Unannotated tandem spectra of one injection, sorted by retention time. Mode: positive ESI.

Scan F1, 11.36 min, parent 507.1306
83.0869=84
95.0088=51
95.0878=51
125.0979=80
131.0417=95
149.0539=78
167.0657=74
172.0293=95
196.9169=68
200.0442=41
209.1151=58
217.0903=95
221.0684=41
226.0847=70
271.0549=39
299.1125=78
300.0530=70
301.0679=183
313.0948=84
317.0797=429
317.1126=62
323.0602=72
343.0958=245
344.0739=92
344.0984=70
345.0748=999
345.1142=55
345.1510=39
346.0792=257
347.0870=78
357.0611=62
401.1317=43
428.0903=47
476.1224=93
492.1419=56
507.1253=144

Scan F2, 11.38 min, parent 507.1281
119.0474=97
122.0832=79
138.9565=65
166.0608=99
254.0786=74
271.0603=72
294.0535=79
317.0804=712
318.0848=217
319.0937=55
327.0939=51
343.0968=83
344.0962=104
345.0759=999
346.0745=136
347.0913=106
400.0923=123
416.0865=88
418.1001=106
424.0697=99
430.0964=60
507.1243=192

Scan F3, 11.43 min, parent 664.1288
148.0430=41
173.0610=122
175.0781=62
187.0602=49
189.1087=56
192.0623=46
207.0265=51
221.0410=42
233.0099=67
253.0734=49
273.0357=44
288.0380=67
301.0377=88
306.0732=39
320.0413=64
336.0872=62
358.6630=72
368.9821=67
375.0903=67
418.2497=67
424.0863=49
425.1223=67
435.2897=78
460.0929=39
460.1664=41
476.1035=37
488.0950=999
488.1586=44
489.0983=168
490.0841=60
491.0966=49
502.3194=143
502.3579=39
543.1176=39
637.3360=48
664.1298=162

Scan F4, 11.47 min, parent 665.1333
113.0253=98
137.0567=75
160.0743=75
161.0437=86
188.0768=75
189.0748=86
207.0258=71
209.0719=67
221.0485=86
283.0742=50
283.1048=79
294.0694=117
335.0797=79
336.0820=44
339.1291=77
342.1093=54
345.2004=82
352.1296=42
401.1266=59
460.1021=61
461.1064=48
467.1046=44
471.0962=86
488.0965=999
489.1043=594
489.3046=42
490.1104=111
502.3297=67
503.3286=121
517.2623=71
647.3969=54
663.1494=105
665.1276=228

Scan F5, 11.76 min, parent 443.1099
91.0568=91
113.0599=103
123.0452=112
127.1113=78
139.0434=103
151.9816=78
153.0202=233
153.0412=59
174.0985=107
179.0330=125
185.0514=80
190.0748=100
191.1029=96
233.0602=89
237.0543=66
245.0734=50
261.0569=75
263.0697=230
265.0755=66
277.0486=71
278.0586=137
291.0637=999
291.1334=46
292.0693=408
293.0771=78
321.3322=50
331.0481=91
360.0443=82
443.1084=125

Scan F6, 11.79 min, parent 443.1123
82.0214=87
111.0058=56
123.0405=329
136.0444=56
147.0402=132
151.0762=344
153.0184=217
154.0184=77
155.0187=53
163.0797=87
165.1104=53
177.0577=132
179.0331=347
180.0403=93
183.1211=90
191.1088=140
196.0805=103
213.0516=90
220.0556=85
225.0723=159
230.1156=85
237.0557=127
243.0765=109
249.0542=77
252.0690=80
261.0470=103
261.0897=72
263.0681=233
273.0812=109
274.2247=90
275.2420=95
291.0653=999
292.0716=618
378.0764=61
441.3357=64
443.1141=310

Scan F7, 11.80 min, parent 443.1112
97.0642=96
107.0115=65
111.0796=108
111.1150=73
121.0682=67
123.0438=218
135.1187=96
148.0484=106
151.0751=255
153.0181=249
154.0206=126
157.1201=88
163.0762=79
177.0945=102
179.0353=222
189.0568=100
191.0699=79
205.1239=77
207.0630=69
219.1305=65
235.0727=126
237.0573=75
257.1851=67
263.0676=118
264.0814=69
275.2013=73
285.1804=71
287.0612=80
291.0655=999
291.1499=98
292.0728=104
316.0626=75
320.9760=80
321.0675=84
383.3439=100
443.1088=381

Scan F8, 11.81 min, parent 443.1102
57.0705=60
67.9312=56
69.0720=135
119.0470=79
123.0425=95
147.0437=181
150.0693=79
151.0397=105
151.0777=191
153.0153=110
153.1259=120
157.1078=52
172.0874=123
173.0652=79
177.0500=75
177.0878=54
179.0851=49
191.1110=62
205.1184=77
217.0698=80
237.0536=137
263.0686=153
263.1005=47
275.0650=60
280.0676=51
291.0643=999
292.0693=165
299.1428=73
303.0663=82
307.0603=52
321.0785=54
322.0736=52
331.0999=51
338.2020=84
380.2197=88
443.1147=354

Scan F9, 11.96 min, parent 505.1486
98.0329=70
167.0721=103
219.1718=54
226.0821=75
280.0671=95
291.0919=82
315.1053=106
316.1092=75
330.0864=75
343.0979=999
343.2040=77
344.1036=330
345.0853=206
345.1096=129
382.2236=70
386.1161=75

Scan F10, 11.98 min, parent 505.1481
110.0679=75
133.0673=46
153.0204=61
167.0627=48
196.9390=75
290.1890=56
293.0539=63
300.0756=69
314.0181=65
315.1020=65
316.1058=54
341.2932=52
343.0964=999
344.1036=169
344.1561=67
345.0773=50
345.0995=144
353.0578=44
358.1095=59
409.0723=69
415.1030=63
503.1026=56
503.2208=61

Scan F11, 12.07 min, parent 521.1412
113.0636=89
135.0497=76
147.0763=64
151.0742=76
162.0657=65
183.1084=44
185.0542=71
193.1114=71
197.0555=78
204.2313=69
235.1078=93
244.0685=45
280.1585=94
280.9880=60
297.1088=64
315.1038=76
316.0626=109
316.0979=64
317.0815=999
318.0809=251
319.0802=74
331.0977=47
337.0719=36
343.0955=134
359.0930=806
360.0979=276
361.0982=220
362.0967=42
392.8880=69
415.0703=47
435.1404=51
442.0550=53
470.0652=44
485.1315=45
492.1663=49
519.0922=234

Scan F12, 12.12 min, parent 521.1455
69.0328=111
85.0260=95
117.9355=88
135.0459=59
147.0818=48
152.0382=69
153.0180=88
163.0437=80
169.0636=53
199.0780=114
208.0738=86
227.1117=76
287.0882=65
291.1039=67
306.0445=44
312.1174=59
315.1148=57
316.0730=208
316.1015=69
317.0802=862
318.0870=170
319.0917=48
324.0967=53
331.0952=252
333.1204=55
342.0797=48
343.0965=280
359.0895=999
360.0968=334
360.1291=55
361.1095=210
362.1236=72
386.1440=88
441.0668=65
465.1365=44
519.0974=93

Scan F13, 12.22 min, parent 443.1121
69.0732=42
79.0154=73
79.0550=91
97.0634=83
119.0474=79
139.0380=139
150.8668=119
153.0181=234
165.0886=77
174.1052=89
179.0678=95
180.0388=67
235.0750=135
263.0688=147
264.0765=151
265.0802=87
266.0948=48
276.0464=65
285.0247=67
291.0649=999
292.0734=232
293.0959=79
305.1776=67
386.0090=42
443.1108=222

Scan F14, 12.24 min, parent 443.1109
73.0270=85
93.0837=61
111.0422=70
119.0476=91
123.0417=44
147.0532=78
148.0549=72
149.0930=62
153.0187=221
154.0237=45
160.0452=72
165.0890=146
177.0574=47
189.0707=66
207.0760=76
209.0784=51
226.9212=95
237.0503=74
263.0684=201
264.0808=74
277.0424=59
291.0652=999
292.0699=380
293.0772=55
293.1696=40
319.0526=38
347.1836=74
437.0511=53
443.1093=297

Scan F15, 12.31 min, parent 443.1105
119.0469=183
133.1018=59
139.0379=65
147.0712=126
153.0175=307
153.0711=59
173.1333=72
175.1862=83
179.0361=173
196.9208=103
199.0744=103
201.0911=72
205.1050=75
219.0829=72
228.0427=155
235.0679=103
237.0904=72
252.0672=54
263.0734=111
275.0680=83
277.2125=95
279.0673=173
289.0691=54
291.0635=999
292.0690=333
293.0799=175
315.0489=90
369.1130=75
425.3091=52
443.1084=364

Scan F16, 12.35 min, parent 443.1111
78.0462=53
81.0690=48
92.0591=34
93.9624=42
101.0602=36
119.0467=135
120.0548=56
123.0433=179
124.0459=35
147.0414=108
151.0759=39
153.0200=84
165.0522=37
209.1900=36
233.0599=40
234.0648=44
235.0703=71
237.0563=52
238.0607=35
247.0739=64
250.0651=73
251.0695=43
251.1510=44
263.0768=59
264.0756=35
265.0848=79
266.0799=48
279.0659=72
291.0650=999
292.0709=290
293.0751=101
303.0663=40
321.0831=58
322.0777=38
425.1106=37
443.1137=445

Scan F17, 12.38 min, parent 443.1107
119.0477=34
122.8489=24
123.0458=70
125.0220=23
127.0497=30
137.0606=23
147.0439=67
163.0399=24
176.0460=27
191.1061=23
198.0914=28
207.0786=21
209.0692=20
227.0737=20
237.0511=46
251.0688=32
262.0627=22
263.0681=107
264.0709=43
265.0871=41
273.0748=25
275.0725=30
277.0804=20
278.0620=53
279.0680=53
279.1320=24
291.0645=999
292.0714=310
293.0824=89
303.0618=22
321.0716=27
423.2892=27
426.1228=21
443.1135=369

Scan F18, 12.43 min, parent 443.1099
105.0415=64
119.0484=84
119.0811=110
123.0425=79
124.0473=117
137.0222=82
147.0456=115
149.1298=87
153.0162=150
155.0146=66
167.0377=102
168.0887=74
171.0441=76
179.0867=89
207.0804=97
210.0603=94
234.0704=54
235.0703=84
249.0526=51
251.0644=122
263.0706=262
265.0772=87
271.0655=105
274.0604=82
279.0620=94
280.0696=76
291.0652=999
292.0703=400
293.0667=168
326.1185=97
443.1143=232

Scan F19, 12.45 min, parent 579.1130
87.0448=87
106.0406=71
122.0345=67
124.0453=52
139.0380=63
153.0174=115
163.1100=54
192.0391=61
223.8565=57
224.7402=81
250.0404=83
271.0553=67
273.0771=79
283.0576=63
288.0510=87
297.0415=79
313.0633=69
315.0489=999
317.0581=87
327.0497=65
327.0741=59
330.0714=307
331.0752=69
332.0750=61
341.0264=59
351.0772=69
358.0634=67
367.0946=52
371.0809=77
399.0899=89
421.0849=65
467.1838=109
516.0999=83
519.0819=59
547.0768=59
579.1121=396

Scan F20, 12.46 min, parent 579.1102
127.0397=91
145.0468=86
167.0689=77
187.0361=88
221.0410=84
232.0659=104
234.9892=54
242.0547=91
249.0437=57
252.0441=106
256.0700=54
258.0565=100
269.2031=116
274.0820=66
284.8771=54
287.0521=61
300.0263=54
301.0773=91
309.0964=68
313.0646=88
315.0493=591
316.0627=68
317.0573=63
328.0148=79
330.0727=469
331.0742=136
331.1374=113
342.0442=77
357.0629=247
373.0775=70
381.0874=68
421.0897=77
443.0406=70
460.5313=66
517.0770=88
579.1130=999

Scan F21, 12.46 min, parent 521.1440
89.0624=87
99.0415=84
123.0479=112
163.0400=64
220.1145=87
275.8259=80
278.3419=110
316.0721=94
317.0810=999
318.0811=294
319.0612=57
324.0585=46
331.0912=116
359.0919=456
360.0934=139
428.1274=71
433.1822=59
501.2693=73
521.1397=157

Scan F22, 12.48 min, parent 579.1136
106.0373=69
137.0241=81
163.0388=109
179.0300=81
193.0502=142
194.0538=73
205.0900=63
208.0412=75
221.0719=69
225.0741=63
259.0580=166
260.0586=107
280.0382=75
284.1649=63
287.0549=200
295.1114=61
300.0241=67
301.0727=61
312.0599=113
315.0472=479
316.0524=83
327.0437=71
329.0596=127
330.0719=473
330.1018=95
331.0776=439
351.1010=69
357.0594=148
371.0727=61
416.2107=97
449.1404=83
486.0656=67
498.2747=79
549.2059=65
563.0855=67
579.1146=999

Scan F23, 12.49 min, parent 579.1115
55.0561=103
135.0436=67
155.1129=72
158.0700=62
163.0410=62
164.0632=57
180.0352=56
193.0463=56
204.0763=52
219.0233=57
238.0659=69
241.0511=62
270.0497=104
271.8547=86
287.0629=104
288.0538=116
296.0332=72
297.0633=84
298.0471=96
299.0483=59
301.0712=145
302.0722=59
313.0735=56
315.0475=999
315.1072=115
320.0941=61
329.0379=79
330.0729=810
330.1209=57
331.0813=172
337.1504=67
341.0579=59
342.0354=138
357.0592=253
500.9864=71
579.1127=814

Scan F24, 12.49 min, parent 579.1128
83.0872=62
105.0321=95
123.0426=62
150.0300=64
155.0614=87
167.0318=84
193.0678=86
193.9631=87
194.0519=91
224.0468=78
249.0396=69
258.0575=58
267.1183=67
271.0923=89
287.0572=204
288.0590=142
297.0416=64
301.0677=62
309.0987=80
313.0705=120
314.0838=67
315.0477=910
316.0501=87
317.0530=71
324.0413=62
330.0739=744
333.0787=60
342.0419=64
347.0910=60
352.0659=73
357.0542=136
374.0888=64
398.0781=93
545.0623=71
564.0957=93
579.1141=999

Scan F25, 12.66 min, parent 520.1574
81.0323=63
153.0327=84
209.0826=55
224.0100=107
229.0955=92
285.0965=87
288.1176=76
303.1093=110
313.0841=89
314.0865=136
317.0757=150
329.0956=89
331.0898=150
333.0793=92
342.0861=66
343.0920=105
356.0901=71
357.0994=517
358.1055=999
359.1059=278
359.2291=121
360.0018=55
360.0969=52
520.1592=330

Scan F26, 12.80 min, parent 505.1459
85.0322=90
230.1318=55
232.0360=59
269.0417=40
315.1024=84
317.1100=40
343.0974=999
343.8734=34
344.1032=238
345.0995=74

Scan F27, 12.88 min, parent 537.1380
72.9350=111
86.0314=123
91.0012=98
136.0481=88
179.1902=78
191.1051=101
295.6790=86
313.0811=91
317.0700=53
329.1306=83
332.0667=65
343.0989=58
347.0885=70
359.1511=113
373.1116=65
374.0953=78
375.0866=999
376.0807=53
377.0870=113
537.1386=382

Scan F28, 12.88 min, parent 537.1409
88.0742=112
169.0574=62
174.0312=71
230.1304=57
276.0797=66
288.1119=68
297.1068=64
301.0690=82
313.0697=73
313.0941=82
316.0686=64
318.0747=57
332.0633=66
343.0641=148
356.1376=91
358.0864=178
375.0873=999
376.0895=52
401.2741=59
519.0976=91
537.1348=196

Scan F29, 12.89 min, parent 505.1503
157.1033=116
174.1274=42
241.1530=42
331.0999=64
343.0955=999
343.1316=90
344.1002=407
345.0737=40
345.0973=96
401.1981=70
487.0317=80
505.1488=74

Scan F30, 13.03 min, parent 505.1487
145.0624=58
153.0243=71
167.0717=57
184.9291=38
287.0539=78
315.1115=42
332.1028=43
343.0970=999
344.1024=170
345.1074=47

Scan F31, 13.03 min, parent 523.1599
69.0310=64
77.0569=34
134.0557=48
135.0423=49
140.0375=23
159.0395=38
177.0560=52
180.1022=36
195.0274=36
272.0915=35
289.1189=28
306.1084=34
313.3170=38
318.0802=44
319.0974=68
331.0957=41
331.1640=62
332.1002=31
333.0700=27
333.1128=77
334.1263=30
343.0973=214
344.1158=36
346.0775=132
347.0829=52
348.0862=34
356.1662=107
359.0881=164
360.0983=999
360.1690=49
361.0589=35
361.1053=877
361.1432=33
362.1065=322
486.3610=35
487.3641=40

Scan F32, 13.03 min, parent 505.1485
179.1062=70
187.1110=70
219.7562=98
315.1024=46
315.1252=84
316.1069=56
329.0771=56
340.0624=106
343.0959=999
344.1003=337
345.1097=104
425.0463=66
469.0963=60

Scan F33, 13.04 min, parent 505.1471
71.0488=87
163.0378=49
217.0501=61
309.1114=87
328.0738=56
343.0963=999
344.0987=251
345.1069=100
355.1053=78
367.0817=68
369.0445=48
371.0940=58
385.1060=49
427.0749=54
436.0777=80
505.1521=66

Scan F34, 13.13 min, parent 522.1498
109.0280=102
135.0408=102
140.9739=90
153.0151=159
153.8077=63
174.0686=69
232.8383=98
286.1798=73
287.1017=79
291.1067=67
294.0217=82
304.0705=61
311.0583=52
315.1012=100
316.1080=56
317.0816=48
318.0874=42
332.1022=255
333.1146=84
343.0969=96
344.1013=132
345.1336=71
346.0875=265
359.0900=255
360.0987=999
360.1783=50
360.9829=44
361.1098=688
362.1076=205
367.0458=52
393.0661=44
428.0948=67
487.3661=46
506.3752=54

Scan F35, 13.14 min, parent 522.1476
69.0426=61
135.0444=106
193.0638=54
224.0915=100
226.0628=56
230.0993=74
233.0806=61
253.0483=67
303.1053=69
315.1034=46
331.0950=74
332.1049=39
333.1109=128
334.1161=72
343.1115=70
344.1006=48
345.0721=63
346.0807=72
359.0919=256
360.0985=999
360.9947=43
361.1010=363
362.1101=89
363.1156=46
386.0532=65
446.0545=59
474.0133=67
504.3686=43
522.1538=52

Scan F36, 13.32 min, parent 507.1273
62.0345=53
111.0822=51
133.0924=37
317.0812=182
330.0853=33
344.0982=121
345.0759=999
345.2067=58
346.0809=75
347.0930=41
383.9519=44
400.0147=39
475.1020=39

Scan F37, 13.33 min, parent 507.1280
237.1223=32
251.0670=35
265.7623=33
301.0866=41
316.0580=64
317.0263=40
317.0816=400
318.0835=154
319.0915=40
343.1302=54
344.1037=125
345.0752=999
346.0847=299
354.9452=37
388.7112=33
498.1265=64

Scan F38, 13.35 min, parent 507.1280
85.0291=41
86.0624=39
155.1674=36
157.0848=39
172.9874=42
185.1539=32
300.0895=52
300.7209=33
317.0804=317
317.1268=41
318.0864=41
343.8746=24
344.1023=86
345.0748=999
346.0746=249
346.1122=39
347.0783=63
347.2594=26
348.9503=21
350.0666=30
426.1631=21
475.1470=21
505.1159=25
507.1295=33

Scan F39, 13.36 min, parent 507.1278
207.8038=24
275.0667=22
317.0825=232
318.0849=59
319.0984=32
330.0938=22
331.2367=30
343.0997=32
344.0960=95
345.0751=999
345.1334=55
346.0781=149
347.0812=66
348.0993=24
375.0470=27
507.1280=33

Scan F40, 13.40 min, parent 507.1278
317.0802=497
318.0825=61
344.1016=82
344.8840=21
345.0748=999
345.1409=27
346.0775=148
468.8545=23

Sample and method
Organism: Nepenthes x ventrata
Instrument: Bruker Daltonics maXis series
Study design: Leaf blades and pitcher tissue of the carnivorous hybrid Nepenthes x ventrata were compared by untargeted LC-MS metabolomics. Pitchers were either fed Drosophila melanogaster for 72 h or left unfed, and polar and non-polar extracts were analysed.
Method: concentrated injection, positive mode
Material: leaf blade
Time: 72 h
Extract: polar (methanol buffer)
Treatment: fed Drosophila melanogaster
Data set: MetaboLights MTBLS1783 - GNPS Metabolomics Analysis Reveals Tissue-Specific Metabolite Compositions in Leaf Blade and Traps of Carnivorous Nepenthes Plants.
